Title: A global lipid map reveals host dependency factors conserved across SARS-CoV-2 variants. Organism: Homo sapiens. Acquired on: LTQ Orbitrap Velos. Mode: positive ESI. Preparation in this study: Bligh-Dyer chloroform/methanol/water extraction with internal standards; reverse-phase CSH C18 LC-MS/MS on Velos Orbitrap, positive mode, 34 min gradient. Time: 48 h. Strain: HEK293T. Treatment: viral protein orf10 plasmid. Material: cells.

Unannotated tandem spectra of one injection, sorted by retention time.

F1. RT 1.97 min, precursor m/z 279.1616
205.208 100
149.040 45
261.260 15
167.104 10
154.192 9
151.169 7
251.155 7
95.098 5
233.248 5
181.116 5
197.038 4
223.094 4
221.164 4
203.032 4
219.005 3
105.104 3

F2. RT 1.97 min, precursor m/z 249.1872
161.096 100
118.078 32
176.120 28
160.126 20
104.993 17
90.977 13
138.095 7
164.084 7
104.987 6
244.209 6
142.171 6
104.013 5
94.919 5

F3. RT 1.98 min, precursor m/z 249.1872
176.080 100
161.132 92
231.167 10
178.184 7
193.163 7
160.168 6
221.276 6
118.116 5
133.163 3

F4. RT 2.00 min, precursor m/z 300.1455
283.078 100
256.182 34
282.169 28
273.243 22
269.262 18
253.116 9
176.193 7
175.122 6
257.962 6
243.148 6
258.870 6
241.287 5
89.095 5
281.205 5
242.064 5

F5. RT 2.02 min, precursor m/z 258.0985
258.097 100
233.268 1
93.930 1
93.993 1
145.908 1
142.018 1

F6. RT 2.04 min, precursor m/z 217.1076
173.131 100
199.226 59
111.150 16
129.117 10
198.194 8
158.143 8
157.176 7
129.959 6
160.921 4

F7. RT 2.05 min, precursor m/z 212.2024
86.115 100
136.158 68
153.183 55
180.234 52
126.072 40
127.033 36
139.931 34
166.211 31
135.154 18
194.200 17
159.180 16
179.034 16
123.064 11
91.098 8

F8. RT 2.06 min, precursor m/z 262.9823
245.239 100
104.999 58
181.211 33
189.240 32
235.232 17
113.086 11
206.021 11
81.052 7

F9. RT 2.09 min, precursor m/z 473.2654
413.240 100
405.252 60
369.019 49
123.077 48
391.030 46
456.512 45
325.273 44
285.198 40
366.956 38
401.201 37
327.083 37
385.388 33
113.016 31
331.005 25
399.321 18
361.348 13
179.098 11
426.945 10

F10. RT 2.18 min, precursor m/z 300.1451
283.266 100
282.278 98
281.264 50
255.237 28
258.070 23
221.273 16
273.323 16
207.135 10
259.039 10
169.204 9
247.994 8
265.085 6
128.125 5

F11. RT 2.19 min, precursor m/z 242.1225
225.203 100
142.064 32
155.092 20
198.027 19
199.079 18
210.021 14
163.127 13
111.028 12
223.200 8
182.094 3

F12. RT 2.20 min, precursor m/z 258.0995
258.097 100
177.839 1
206.959 1
186.896 1
142.160 1
112.129 1
103.881 1
129.006 1
214.813 1
123.105 1

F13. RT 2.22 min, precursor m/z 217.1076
199.070 100
155.053 97
173.148 93
156.963 9
156.115 5
161.139 4

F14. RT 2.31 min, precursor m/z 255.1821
237.179 100
219.229 36
238.132 28
149.005 19
196.986 18
211.108 12
212.171 12
155.122 11
141.157 7
224.135 7
213.127 6
161.092 6
135.061 5
194.060 5
228.166 4
209.249 4
235.775 3

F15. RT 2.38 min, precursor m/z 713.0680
694.847 100
397.073 82
695.685 64
655.136 64
422.017 61
440.808 58
653.486 48
696.491 47
630.362 45
615.523 37
612.536 31
543.250 31
666.535 29
235.151 28
609.366 25
617.372 24
463.283 24
573.447 24

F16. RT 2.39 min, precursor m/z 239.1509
133.086 100
239.147 18
177.114 10
195.123 9
151.098 9
231.002 6
171.903 5
189.099 5
97.134 4
225.009 4
121.045 4
229.796 4

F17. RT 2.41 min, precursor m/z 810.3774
793.387 100
707.149 45
517.155 30
792.329 26
689.160 21
431.244 20
603.346 18
449.234 13
535.286 10
621.199 9
775.509 9
363.167 8
774.659 7
259.015 7
345.118 7
751.563 4
773.059 3

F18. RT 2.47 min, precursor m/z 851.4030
833.860 100
609.818 94
551.406 79
783.158 76
783.983 70
276.346 67
807.734 55
789.912 47
620.489 43
813.507 42
788.024 42
832.949 42
554.730 39
769.872 37
790.715 32
469.167 31
764.424 30
489.191 26

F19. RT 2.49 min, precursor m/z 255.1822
187.116 100
155.138 40
237.262 39
183.200 20
196.082 15
156.169 14
228.221 10
127.156 7
208.117 6
139.119 5

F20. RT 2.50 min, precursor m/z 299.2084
198.074 100
256.224 16
281.155 15
199.181 10
268.245 5
282.318 4
130.053 3
193.128 3

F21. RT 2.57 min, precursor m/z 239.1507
133.037 100
89.020 32
221.174 22
177.110 21
151.132 8
195.122 5
137.112 3

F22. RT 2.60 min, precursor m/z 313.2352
201.104 100
205.093 60
255.238 57
149.047 51
295.205 47
171.186 38
91.046 33
281.155 28
239.180 28
253.202 26
285.283 24
257.278 19
268.220 15
183.037 11
115.982 11
181.189 11
250.240 10
252.214 9

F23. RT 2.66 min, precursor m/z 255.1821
186.997 100
172.912 62
237.239 20
105.006 9
155.077 7
219.139 5
195.245 4
222.067 4
156.051 4
214.181 3

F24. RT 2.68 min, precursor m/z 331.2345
185.123 100
199.127 20
187.146 11
256.276 11

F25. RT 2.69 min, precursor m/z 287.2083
255.275 100
269.253 10
270.091 7
257.182 4
215.197 4
177.195 4
187.178 3
231.114 3

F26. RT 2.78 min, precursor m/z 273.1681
255.162 100
201.241 32
212.144 30
185.156 26
142.085 20
240.261 19
177.140 19
205.123 19
213.132 15
200.108 15
241.253 12
163.198 9
107.970 7
237.141 7
190.954 6
110.949 4

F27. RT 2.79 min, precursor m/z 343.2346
201.160 100
282.243 38
116.071 36
199.145 33
343.236 26
178.960 8
128.953 5
159.113 4
130.086 3

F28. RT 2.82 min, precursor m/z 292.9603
128.939 100
275.224 43
237.002 24
203.228 16
111.089 9
207.260 8
284.146 8
177.108 8
167.140 8
99.036 6
225.043 6
274.335 6
189.174 6
239.063 5
143.069 5
276.182 5
235.079 4
249.240 4

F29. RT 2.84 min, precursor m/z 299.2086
198.141 100
281.278 18
267.182 15
199.184 12
256.227 11
155.163 10
239.180 5
229.202 5
268.310 5
210.255 5
289.346 5
263.056 4
238.134 4
225.131 4
241.286 4
215.168 4
228.177 4
200.204 3

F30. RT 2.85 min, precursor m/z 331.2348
185.169 100
313.308 22
256.269 13
254.968 12
252.990 8
314.313 3
263.034 3
176.980 3
